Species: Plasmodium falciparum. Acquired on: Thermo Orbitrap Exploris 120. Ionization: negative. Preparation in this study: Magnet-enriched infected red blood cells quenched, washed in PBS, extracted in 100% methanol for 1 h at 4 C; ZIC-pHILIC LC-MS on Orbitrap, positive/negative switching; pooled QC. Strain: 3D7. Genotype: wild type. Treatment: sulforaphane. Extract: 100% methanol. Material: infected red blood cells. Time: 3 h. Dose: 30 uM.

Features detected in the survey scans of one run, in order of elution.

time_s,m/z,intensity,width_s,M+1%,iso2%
689,157.051,2.3e5,32,-,-
689,221.082,1.7e5,32,-,-
689,164.035,1.5e5,28,-,-
689,467.071,7.5e4,8,-,-
689,365.246,6.8e4,7,-,-
689,203.093,6.7e4,16,-,-
689,99.045,6.7e4,35,-,-
690,222.968,2.5e5,24,-,-
690,201.113,1.5e5,25,-,-
690,158.082,9.9e4,27,-,-
690,75.009,5.5e5,44,-,-
690,119.035,5.4e5,25,-,-
690,132.026,3.1e5,6,-,-
690,116.035,2.4e5,37,-,-
690,628.056,2.2e5,11,-,-
690,94.925,1.9e5,17,-,-
690,326.026,1.7e5,8,-,-
690,271.228,1.5e5,64,-,-
690,132.025,1.4e5,12,-,-
690,376.969,1.3e5,24,-,-
690,315.096,1.0e5,14,-,-
690,112.999,1.0e5,19,-,-
690,366.109,7.9e4,10,-,-
690,823.555,7.5e4,10,-,-
691,324.052,6.0e5,30,-,-
691,161.045,4.8e5,36,-,-
691,179.056,4.5e5,28,-,-
691,236.105,2.9e5,29,-,-
691,171.066,2.2e5,35,-,-
691,274.104,2.0e5,19,-,-
691,598.391,1.8e5,25,-,-
691,82.954,1.6e5,10,-,-
691,608.079,1.6e5,16,-,-
691,122.025,1.1e5,39,-,-
691,300.081,1.1e5,9,-,-
691,389.270,1.1e5,27,-,-
691,199.098,1.1e5,42,-,-
691,433.052,9.8e4,6,-,-
691,130.957,8.8e4,13,-,-
691,213.186,8.1e4,47,-,-
691,205.018,7.9e4,5,-,-
692,115.004,5.3e5,13,-,-
692,178.051,5.0e5,27,-,-
692,143.035,3.2e5,34,-,-
692,105.019,2.7e5,26,-,-
692,113.024,2.5e5,25,-,-
692,611.403,2.3e5,28,-,-
692,372.115,1.7e5,11,-,-
692,474.147,1.5e5,10,-,-
692,457.248,1.5e5,12,-,-
692,133.027,1.4e5,11,-,-
692,102.020,1.4e5,32,-,-
692,478.048,1.3e5,10,-,-
692,174.829,1.2e5,19,-,-
692,207.051,1.0e5,26,-,-
692,401.006,9.5e4,11,-,-
692,135.030,7.6e4,24,-,-
693,131.035,3.5e5,27,18,-
693,142.051,2.4e5,30,-,-
693,239.140,2.4e5,48,-,-
693,144.067,1.7e5,36,-,-
693,185.082,1.7e5,45,-,-
693,456.066,1.2e5,9,-,-
693,196.065,1.1e5,31,-,-
693,85.029,1.0e5,37,-,-
693,277.217,8.4e4,35,-,-
693,492.311,7.6e4,14,-,-
693,380.987,6.6e4,10,-,-
694,87.009,7.2e5,36,-,-
694,810.535,4.4e5,13,51,-
694,419.116,3.4e5,12,-,-
694,71.014,2.7e5,20,-,-
694,487.287,1.9e5,16,-,-
694,191.986,1.8e5,11,-,-
694,185.118,1.6e5,25,-,-
694,198.077,1.3e5,33,-,-
694,144.030,9.6e4,22,-,-
694,318.980,8.9e4,25,-,-
694,442.069,8.0e4,5,-,-
694,610.115,7.4e4,7,-,-
694,113.061,7.0e4,10,-,-
694,244.985,6.9e4,9,-,-
695,187.098,5.9e5,32,-,-
695,92.928,2.6e5,19,-,-
695,170.082,2.0e5,46,-,-
695,312.094,1.9e5,12,-,-
695,477.075,1.4e5,11,-,-
695,309.032,1.2e5,10,-,-
695,585.074,1.2e5,7,-,-
695,174.829,1.1e5,6,-,-
695,390.071,1.0e5,10,-,-
695,489.280,9.0e4,20,-,-
695,183.103,8.6e4,33,-,-
695,212.093,8.4e4,11,-,-
696,167.837,6.8e5,5,-,-
696,339.015,5.1e5,10,-,-
696,170.833,4.3e5,24,-,-
696,238.108,3.9e5,25,16,-
696,132.034,3.2e5,7,-,-
696,173.082,3.2e5,25,-,-
696,132.027,2.9e5,6,-,-
696,170.997,2.5e5,27,-,-
696,114.020,2.1e5,20,-,-
696,414.042,1.6e5,9,-,-
696,285.271,1.6e5,25,-,-
696,132.035,1.3e5,11,-,-
696,380.014,1.1e5,20,-,-
696,149.009,1.1e5,9,-,-
696,357.104,1.0e5,14,-,-
696,345.008,9.9e4,4,-,-
696,521.068,9.3e4,9,-,-
696,72.993,8.8e4,16,-,-
696,181.018,7.4e4,5,-,-
696,488.332,7.1e4,19,-,-
696,392.060,7.0e4,5,-,-
696,331.014,6.9e4,7,-,-
697,584.367,6.6e5,10,31,-
697,189.989,5.0e5,13,-,-
697,88.004,2.5e5,27,-,-
697,234.062,1.6e5,8,-,-
697,247.040,1.4e5,11,-,-
697,343.118,1.4e5,12,-,-
697,211.971,1.3e5,12,-,-
697,288.053,1.2e5,9,-,-
697,273.029,1.2e5,11,-,-
697,502.059,1.1e5,10,-,-
697,209.013,9.2e4,6,-,-
697,299.259,9.0e4,37,-,-
697,279.180,8.7e4,12,-,-
697,199.134,8.6e4,56,-,-
697,192.067,8.1e4,10,-,-
697,311.223,8.1e4,37,-,-
697,648.382,7.5e4,10,-,-
698,297.243,6.3e5,64,-,-
698,214.036,5.3e5,11,-,-
698,191.020,4.2e5,35,-,-
698,136.863,3.2e5,4,-,-
698,260.026,3.1e5,10,-,-
698,337.000,2.8e5,7,-,-
698,177.040,2.7e5,34,-,-
698,168.836,2.6e5,23,-,-
698,416.058,2.5e5,11,-,-
698,258.038,2.3e5,13,-,-
698,321.130,1.4e5,13,-,-
698,518.272,1.1e5,10,-,-
698,344.979,9.7e4,17,-,-
698,480.077,9.5e4,6,-,-
698,267.233,9.1e4,76,-,-
698,335.055,8.2e4,8,-,-
698,716.524,8.2e4,21,-,-
698,382.011,8.1e4,17,-,-
698,357.141,7.1e4,26,-,-
698,956.693,7.0e4,8,-,-
699,189.040,3.0e5,15,-,-
699,487.329,2.6e5,14,-,-
699,253.217,2.5e5,78,-,-
699,172.830,2.4e5,23,-,-
699,255.072,2.2e5,9,-,-
699,238.128,1.9e5,25,-,-
699,173.829,1.7e5,13,-,-
699,159.030,1.4e5,17,-,-
699,201.077,1.2e5,25,-,-
699,305.249,1.2e5,36,-,-
699,548.124,1.1e5,11,-,-
699,259.057,9.1e4,9,-,-
699,184.025,8.8e4,8,-,-
699,156.030,8.1e4,5,-,-
699,241.181,8.0e4,23,-,-
699,110.025,7.7e4,36,-,-
699,546.109,7.1e4,12,-,-
699,450.119,6.8e4,10,-,-
699,483.185,7.4e5,13,27,-
699,202.036,4.5e5,9,-,-
699,171.832,3.4e5,11,-,-
699,121.041,2.6e5,5,-,-
699,318.997,1.7e5,12,-,-
699,316.981,1.4e5,11,-,-
699,362.970,9.9e4,24,-,-
699,246.968,8.6e4,5,-,-
699,239.092,7.2e4,10,-,-
700,167.837,7.6e5,6,-,-
700,196.811,6.6e5,4,-,-
700,194.906,6.0e5,4,-,-
700,177.845,5.3e5,4,-,-
700,179.842,5.1e5,4,-,-
700,255.822,4.4e5,8,-,-
700,132.900,4.0e5,4,-,-
700,203.799,3.4e5,5,-,-
700,168.991,3.2e5,13,-,-
700,137.892,2.9e5,4,-,-
700,259.816,1.8e5,6,-,-
700,181.839,1.8e5,5,-,-
700,184.061,1.7e5,10,-,-
700,298.247,1.3e5,53,-,-
700,153.869,1.2e5,10,-,-
700,155.866,8.2e4,5,-,-
701,328.059,1.1e5,16,-,-
701,404.998,1.1e5,9,-,-
701,209.070,9.6e4,15,-,-
701,191.002,9.2e4,5,-,-
